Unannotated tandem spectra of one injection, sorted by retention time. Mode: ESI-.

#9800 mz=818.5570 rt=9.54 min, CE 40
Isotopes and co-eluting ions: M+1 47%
[73.0206, 19]
[141.9043, 17]
[279.2364, 48]
[300.9974, 100]
[437.1871, 23]
[498.2513, 18]
[548.5781, 25]

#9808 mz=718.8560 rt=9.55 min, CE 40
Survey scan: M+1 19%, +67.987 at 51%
[58.0591, 10]
[85.0004, 11]
[92.8932, 11]
[174.9559, 12]
[215.1305, 32]
[215.1568, 100]
[300.9819, 31]
[369.3550, 14]
[548.2375, 12]

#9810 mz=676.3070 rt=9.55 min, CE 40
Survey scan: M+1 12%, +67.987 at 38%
[94.0247, 27]
[100.8732, 25]
[112.9855, 68]
[119.1313, 28]
[121.1439, 28]
[212.0139, 29]
[290.7809, 26]
[300.9713, 100]
[301.0147, 90]

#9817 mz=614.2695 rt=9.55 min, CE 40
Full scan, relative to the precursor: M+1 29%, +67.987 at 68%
[68.9098, 13]
[185.1984, 13]
[281.2531, 41]
[294.0353, 15]
[300.9997, 100]
[389.0658, 13]
[478.3040, 31]
[584.1144, 15]

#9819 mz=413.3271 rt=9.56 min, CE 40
[86.9199, 3]
[112.9846, 56]
[277.2173, 75]
[300.9965, 16]
[345.2050, 100]
[349.3181, 8]
[352.9898, 4]
[395.3168, 40]

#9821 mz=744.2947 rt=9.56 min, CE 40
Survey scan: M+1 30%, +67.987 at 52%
[70.8775, 12]
[112.9852, 19]
[154.1695, 13]
[255.2356, 12]
[281.2528, 41]
[300.9854, 100]
[495.3039, 13]
[527.1215, 13]
[617.9002, 13]
[710.6124, 17]

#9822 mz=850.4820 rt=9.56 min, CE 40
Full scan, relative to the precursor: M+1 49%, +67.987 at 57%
[301.0008, 100]
[530.5709, 12]
[712.5860, 34]
[811.9072, 11]

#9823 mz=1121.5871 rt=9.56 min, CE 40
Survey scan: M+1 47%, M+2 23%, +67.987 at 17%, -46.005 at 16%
[112.9854, 32]
[300.9603, 100]
[301.0181, 65]
[376.6971, 35]
[658.8431, 35]
[712.6923, 41]
[777.4514, 37]
[886.0441, 32]
[961.9117, 36]

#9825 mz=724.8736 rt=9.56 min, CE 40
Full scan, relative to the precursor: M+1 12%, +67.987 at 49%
[112.9849, 20]
[208.8683, 15]
[300.9961, 100]
[371.7636, 14]
[710.0633, 32]

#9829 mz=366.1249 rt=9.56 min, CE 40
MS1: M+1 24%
[91.0720, 2]
[130.0874, 5]
[184.0423, 7]
[219.0817, 10]
[232.0762, 22]
[233.0853, 8]
[247.0910, 5]
[260.0718, 12]
[301.0016, 13]
[366.1248, 100]

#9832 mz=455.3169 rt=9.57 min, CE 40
[109.0661, 45]
[112.9846, 85]
[114.9902, 32]
[248.9629, 22]
[250.9676, 26]
[257.0415, 16]
[300.9710, 66]
[301.0144, 51]
[301.2595, 17]
[455.3188, 100]

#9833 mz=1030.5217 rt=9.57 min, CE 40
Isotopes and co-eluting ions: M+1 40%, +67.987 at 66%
[98.0912, 30]
[300.9697, 93]
[301.0111, 100]
[371.0872, 35]
[710.4407, 65]
[939.4663, 35]

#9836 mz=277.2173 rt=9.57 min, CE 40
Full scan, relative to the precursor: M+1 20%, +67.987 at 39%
[59.0130, 1]
[213.8184, 7]
[228.9933, 1]
[277.2173, 100]

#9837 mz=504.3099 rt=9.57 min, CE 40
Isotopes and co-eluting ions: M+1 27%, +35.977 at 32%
[78.9579, 16]
[168.0445, 3]
[213.7920, 6]
[213.8180, 13]
[224.0686, 9]
[279.2014, 3]
[279.2331, 100]
[300.9753, 3]
[504.3101, 56]

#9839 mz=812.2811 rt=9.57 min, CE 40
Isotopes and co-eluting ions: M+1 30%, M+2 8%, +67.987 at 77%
[77.0084, 22]
[87.0168, 21]
[112.9855, 74]
[185.8714, 22]
[301.0068, 100]
[626.3678, 23]
[711.3760, 37]

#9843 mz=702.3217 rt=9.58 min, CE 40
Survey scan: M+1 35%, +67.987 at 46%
[95.0198, 35]
[112.9851, 70]
[131.0135, 36]
[213.7619, 75]
[243.1239, 41]
[300.9726, 100]
[301.0124, 79]
[454.0355, 38]

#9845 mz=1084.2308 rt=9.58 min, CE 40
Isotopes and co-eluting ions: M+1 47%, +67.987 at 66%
[75.9255, 27]
[112.9857, 53]
[200.8144, 29]
[300.9678, 100]
[301.0240, 54]
[326.6606, 31]
[512.9744, 29]
[710.8952, 31]
[711.0849, 39]
[758.8920, 38]

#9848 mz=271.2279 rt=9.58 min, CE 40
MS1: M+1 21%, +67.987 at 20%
[223.2070, 3]
[225.2221, 48]
[271.2280, 100]

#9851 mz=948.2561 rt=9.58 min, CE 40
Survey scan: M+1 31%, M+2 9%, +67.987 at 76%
[68.0508, 14]
[93.8742, 14]
[112.9857, 54]
[300.9961, 100]
[320.9138, 20]
[372.6678, 16]
[473.9425, 16]
[709.9700, 28]
[737.3024, 14]

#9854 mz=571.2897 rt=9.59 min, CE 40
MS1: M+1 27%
[78.9542, 6]
[78.9586, 28]
[79.0890, 7]
[128.1106, 6]
[152.9951, 45]
[241.0147, 13]
[255.2334, 41]
[300.9645, 19]
[301.0079, 39]
[571.2887, 100]

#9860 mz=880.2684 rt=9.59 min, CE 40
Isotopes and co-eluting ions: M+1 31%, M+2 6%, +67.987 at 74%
[83.0176, 21]
[112.9857, 75]
[228.8532, 21]
[300.9782, 100]
[420.4112, 19]
[612.3964, 23]
[777.7408, 24]

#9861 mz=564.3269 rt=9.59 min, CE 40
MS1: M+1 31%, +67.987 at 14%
[56.0341, 4]
[78.9579, 14]
[152.9963, 4]
[224.0708, 6]
[253.0956, 5]
[279.2330, 94]
[281.2483, 26]
[282.2528, 44]
[301.0056, 11]
[504.3097, 100]

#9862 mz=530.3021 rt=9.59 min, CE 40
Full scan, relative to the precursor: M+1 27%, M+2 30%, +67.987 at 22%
[78.9581, 14]
[215.9360, 9]
[215.9625, 16]
[224.0699, 5]
[255.2053, 4]
[255.2328, 100]
[300.9994, 9]
[305.2537, 8]
[480.3090, 98]

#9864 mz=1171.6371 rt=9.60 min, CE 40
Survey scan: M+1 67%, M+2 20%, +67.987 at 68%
[112.9846, 93]
[124.9759, 10]
[180.9742, 20]
[300.9814, 100]
[351.0474, 12]
[524.3898, 11]
[710.7332, 29]
[792.0210, 15]

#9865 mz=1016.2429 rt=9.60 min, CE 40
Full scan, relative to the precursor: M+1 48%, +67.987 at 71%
[112.9853, 18]
[248.9606, 10]
[300.9956, 100]
[339.0471, 8]
[355.7532, 9]
[360.1219, 9]
[713.1530, 14]
[713.2806, 19]

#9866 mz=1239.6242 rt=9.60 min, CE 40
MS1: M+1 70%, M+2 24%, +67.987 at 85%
[112.9846, 82]
[115.0451, 10]
[198.7630, 11]
[248.9597, 23]
[275.7788, 10]
[300.9734, 100]
[301.0175, 48]
[717.1923, 24]
[717.3376, 25]
[745.4497, 12]

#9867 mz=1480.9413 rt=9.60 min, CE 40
[255.2332, 96]
[279.2346, 20]
[300.9362, 26]
[300.9946, 77]
[301.0538, 17]
[301.1102, 16]
[480.3083, 100]
[525.0117, 12]
[717.2809, 17]

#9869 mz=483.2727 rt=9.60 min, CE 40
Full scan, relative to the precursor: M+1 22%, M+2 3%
[78.9594, 6]
[152.9951, 12]
[255.2331, 100]
[256.2367, 13]
[257.2388, 9]
[258.2422, 8]

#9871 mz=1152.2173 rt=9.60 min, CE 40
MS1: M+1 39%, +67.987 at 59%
[112.9851, 7]
[142.9741, 6]
[214.0695, 8]
[214.0909, 100]
[225.0992, 6]
[300.9842, 23]
[316.9482, 7]
[399.9942, 7]
[917.1424, 6]
[1079.7029, 7]

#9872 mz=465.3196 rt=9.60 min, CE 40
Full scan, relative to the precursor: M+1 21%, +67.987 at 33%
[103.1403, 4]
[278.7244, 4]
[300.9636, 10]
[301.0063, 24]
[337.1870, 8]
[397.3326, 100]

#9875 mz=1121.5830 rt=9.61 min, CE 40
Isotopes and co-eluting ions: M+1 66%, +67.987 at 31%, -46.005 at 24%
[118.9841, 18]
[300.9985, 100]
[420.3537, 18]
[507.3450, 17]

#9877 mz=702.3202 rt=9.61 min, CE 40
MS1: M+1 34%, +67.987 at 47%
[51.4270, 9]
[62.5665, 20]
[62.5697, 14]
[68.3597, 10]
[86.1199, 9]
[98.8552, 9]
[300.9908, 100]

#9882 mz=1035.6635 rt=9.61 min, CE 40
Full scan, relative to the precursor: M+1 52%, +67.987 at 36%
[78.9587, 12]
[255.2332, 71]
[285.3442, 9]
[300.9802, 72]
[301.0222, 11]
[480.3094, 100]
[521.4521, 8]
[540.3351, 15]
[711.2836, 24]

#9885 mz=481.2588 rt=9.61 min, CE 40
[78.9579, 17]
[168.0427, 3]
[224.0695, 8]
[225.0726, 4]
[255.2331, 48]
[256.2364, 100]

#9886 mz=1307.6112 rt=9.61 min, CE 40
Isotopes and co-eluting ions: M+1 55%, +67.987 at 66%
[92.0001, 9]
[112.9848, 71]
[180.9724, 12]
[245.7569, 10]
[248.9596, 34]
[300.9767, 100]
[301.0201, 34]
[715.4354, 36]
[715.5821, 16]

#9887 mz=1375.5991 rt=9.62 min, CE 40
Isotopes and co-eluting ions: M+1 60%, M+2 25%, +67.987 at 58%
[112.9837, 34]
[180.9718, 11]
[248.9600, 23]
[300.9997, 100]
[455.2814, 10]
[483.6626, 8]
[714.6363, 33]
[1320.8145, 11]

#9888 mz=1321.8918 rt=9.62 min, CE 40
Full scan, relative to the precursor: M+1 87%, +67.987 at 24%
[228.2503, 24]
[255.2329, 52]
[279.2338, 27]
[300.9820, 100]
[332.3376, 29]
[373.3293, 24]
[402.0590, 23]
[480.3091, 50]
[766.5441, 64]

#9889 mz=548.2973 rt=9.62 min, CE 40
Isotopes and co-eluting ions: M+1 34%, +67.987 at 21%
[78.9578, 16]
[168.0434, 5]
[224.0719, 9]
[255.2331, 100]
[300.9778, 7]
[480.3097, 81]
[548.2986, 7]

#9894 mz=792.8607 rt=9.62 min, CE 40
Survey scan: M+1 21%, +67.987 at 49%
[71.8776, 6]
[77.8699, 6]
[89.9463, 5]
[186.8182, 6]
[214.1873, 100]
[296.2410, 6]
[300.9800, 24]
[305.1087, 7]
[435.7202, 7]
[480.0153, 7]

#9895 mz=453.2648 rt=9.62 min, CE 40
[112.9845, 83]
[135.0440, 5]
[152.0468, 5]
[179.0341, 8]
[180.9725, 18]
[205.0502, 7]
[206.0580, 27]
[248.9603, 31]
[425.2724, 5]
[453.2650, 100]

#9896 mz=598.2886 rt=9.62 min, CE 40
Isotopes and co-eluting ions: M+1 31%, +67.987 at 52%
[71.9176, 7]
[102.9557, 68]
[103.8523, 6]
[163.0109, 6]
[172.9957, 7]
[204.1095, 8]
[214.2529, 100]
[301.0054, 18]
[328.6729, 7]
[508.2056, 8]

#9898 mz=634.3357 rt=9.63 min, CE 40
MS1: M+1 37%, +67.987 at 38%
[50.0463, 10]
[112.9859, 19]
[149.0692, 12]
[279.2342, 10]
[300.9961, 100]
[458.8579, 12]
[517.2309, 12]

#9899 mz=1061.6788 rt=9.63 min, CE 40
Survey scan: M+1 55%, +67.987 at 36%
[168.1023, 7]
[300.9912, 100]
[541.9858, 7]
[717.1373, 16]
[971.0773, 8]

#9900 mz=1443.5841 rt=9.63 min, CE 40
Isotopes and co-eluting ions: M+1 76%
[112.9842, 33]
[144.9103, 13]
[248.9596, 15]
[300.9294, 21]
[300.9905, 100]
[301.0496, 27]
[301.1015, 16]
[316.9483, 17]
[553.7726, 16]
[868.6779, 16]

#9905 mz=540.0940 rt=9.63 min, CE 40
[78.9580, 12]
[152.9965, 3]
[168.0439, 3]
[213.8100, 17]
[213.8363, 11]
[224.0726, 7]
[255.2057, 5]
[255.2331, 100]
[301.0006, 7]
[480.3099, 100]

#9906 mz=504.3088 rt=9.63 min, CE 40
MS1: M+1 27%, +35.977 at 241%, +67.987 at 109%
[78.9578, 15]
[152.9960, 4]
[168.0445, 3]
[224.0687, 11]
[279.2005, 5]
[279.2328, 100]
[300.9865, 30]
[504.3099, 67]

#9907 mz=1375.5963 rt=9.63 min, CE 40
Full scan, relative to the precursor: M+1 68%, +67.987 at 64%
[112.9845, 100]
[153.8159, 20]
[226.0861, 21]
[248.9601, 46]
[300.9772, 95]
[427.2978, 26]
[541.9584, 20]
[547.5187, 20]
[710.8942, 39]
[1211.4467, 27]

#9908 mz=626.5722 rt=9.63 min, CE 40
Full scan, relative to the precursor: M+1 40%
[70.9686, 6]
[115.9208, 8]
[116.1296, 5]
[130.9449, 6]
[216.1893, 17]
[216.2160, 31]
[255.2338, 8]
[281.2839, 25]
[300.9826, 15]
[626.5734, 100]

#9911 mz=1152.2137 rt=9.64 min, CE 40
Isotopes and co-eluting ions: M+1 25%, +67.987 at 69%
[112.9852, 51]
[118.0663, 21]
[230.8242, 22]
[300.9529, 43]
[301.0071, 100]
[301.0719, 23]
[565.4937, 23]
[696.3787, 23]
[712.1958, 24]
[906.1821, 24]

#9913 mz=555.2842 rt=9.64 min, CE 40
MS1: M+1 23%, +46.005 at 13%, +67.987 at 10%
[80.9641, 28]
[164.9866, 8]
[213.9595, 11]
[213.9800, 27]
[214.0006, 20]
[214.0277, 7]
[225.0100, 12]
[298.2787, 7]
[300.9831, 18]
[555.2843, 100]

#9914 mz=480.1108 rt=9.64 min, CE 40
[78.9578, 12]
[213.9758, 3]
[224.0688, 7]
[255.2327, 100]

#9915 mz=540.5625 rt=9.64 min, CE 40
[78.9580, 9]
[224.0695, 9]
[255.2050, 4]
[255.2330, 99]
[300.9965, 5]
[480.3099, 100]

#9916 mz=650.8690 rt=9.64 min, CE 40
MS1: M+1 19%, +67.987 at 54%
[81.0004, 20]
[192.1111, 21]
[300.9974, 100]
[307.7347, 27]
[463.1171, 24]

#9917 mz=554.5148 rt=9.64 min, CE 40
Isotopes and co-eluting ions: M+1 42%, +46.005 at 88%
[225.2244, 7]
[254.2522, 10]
[255.2325, 20]
[267.2326, 16]
[280.2682, 10]
[296.2594, 15]
[298.2753, 18]
[300.9788, 20]
[310.2798, 13]
[554.5159, 100]

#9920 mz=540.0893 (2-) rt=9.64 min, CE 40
[78.9580, 7]
[224.0692, 8]
[255.2040, 3]
[255.2331, 100]
[300.9961, 5]
[480.3098, 75]

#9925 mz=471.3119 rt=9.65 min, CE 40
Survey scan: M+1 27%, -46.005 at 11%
[83.0492, 7]
[109.0649, 30]
[214.2419, 61]
[300.9714, 8]
[301.0114, 8]
[355.3001, 20]
[383.3362, 7]
[409.3173, 7]
[427.3211, 34]
[471.3118, 100]

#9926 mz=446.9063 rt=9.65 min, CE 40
[116.0707, 61]
[118.9661, 5]
[146.9603, 50]
[174.9555, 100]
[242.9436, 48]
[279.2316, 11]
[300.9816, 12]
[310.9352, 7]
[378.3016, 63]
[379.3087, 6]

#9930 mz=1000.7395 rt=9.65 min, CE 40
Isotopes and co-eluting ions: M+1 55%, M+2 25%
[78.9587, 14]
[159.0690, 13]
[181.8450, 11]
[279.2333, 100]
[300.9850, 98]
[379.1491, 12]
[711.4894, 19]
[711.6358, 24]
[780.7339, 10]
[1000.7434, 80]

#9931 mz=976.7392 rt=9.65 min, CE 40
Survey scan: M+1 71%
[73.9121, 13]
[78.9582, 21]
[162.9810, 15]
[255.2338, 56]
[279.2325, 97]
[301.0022, 27]
[959.4836, 13]
[965.4134, 13]
[976.7393, 100]

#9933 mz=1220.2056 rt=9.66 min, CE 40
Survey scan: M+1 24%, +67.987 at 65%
[108.8959, 14]
[112.9836, 18]
[252.2492, 15]
[300.9290, 18]
[300.9915, 100]
[301.0461, 24]
[713.1283, 22]
[713.3388, 20]
[966.2479, 19]

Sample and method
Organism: Triticum aestivum
Acquired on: Thermo Q Exactive HF-X Orbitrap
Study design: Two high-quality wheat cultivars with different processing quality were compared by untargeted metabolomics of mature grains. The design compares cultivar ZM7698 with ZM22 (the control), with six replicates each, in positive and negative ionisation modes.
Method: negative polarity, C18
Material: grain
Extract: 80% methanol
Strain: Zhoumai 22
This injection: sample source: wheat grains
Title: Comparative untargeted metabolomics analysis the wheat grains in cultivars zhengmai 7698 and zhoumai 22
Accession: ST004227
